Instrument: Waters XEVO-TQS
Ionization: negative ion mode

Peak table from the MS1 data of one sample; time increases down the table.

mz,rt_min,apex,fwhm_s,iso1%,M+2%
830.533,9.24,3.1e7,12,-,-
740.395,9.24,3.0e7,8,-,-
830.405,9.24,3.0e7,12,-,-
830.725,9.24,2.9e7,8,-,-
788.473,9.24,2.9e7,8,-,-
830.469,9.24,2.9e7,18,-,-
806.206,9.24,2.9e7,20,-,-
740.459,9.24,2.8e7,8,-,-
830.149,9.24,2.8e7,18,-,-
806.270,9.24,2.8e7,18,-,-
830.213,9.24,2.7e7,22,-,-
830.277,9.24,2.7e7,16,-,-
830.661,9.24,2.6e7,14,-,-
830.085,9.24,2.4e7,12,-,-
792.378,9.24,2.3e7,12,-,-
792.570,9.24,2.2e7,12,-,-
830.789,9.24,2.1e7,8,-,-
830.853,9.24,2.0e7,8,-,-
831.301,9.24,2.0e7,10,-,-
831.109,9.24,2.0e7,12,-,-
831.173,9.24,1.9e7,14,-,-
830.917,9.24,1.9e7,8,-,-
792.506,9.24,1.8e7,12,-,-
806.654,9.24,1.8e7,16,-,-
830.981,9.24,1.8e7,10,-,-
831.045,9.24,1.7e7,10,-,-
831.365,9.24,1.7e7,12,-,-
831.237,9.24,1.7e7,8,-,-
806.782,9.24,1.6e7,16,-,-
792.698,9.24,1.6e7,10,-,-
715.108,9.28,2.9e7,6,-,-
806.398,9.28,2.7e7,20,-,-
806.334,9.28,2.5e7,18,-,-
806.462,9.28,2.1e7,18,-,-
806.718,9.28,1.8e7,14,-,-
806.590,9.31,2.2e7,16,-,-
806.526,9.31,2.0e7,20,-,-
807.166,9.31,1.7e7,6,-,-
155.518,9.31,1.6e7,10,-,-
807.038,9.31,1.6e7,14,-,-
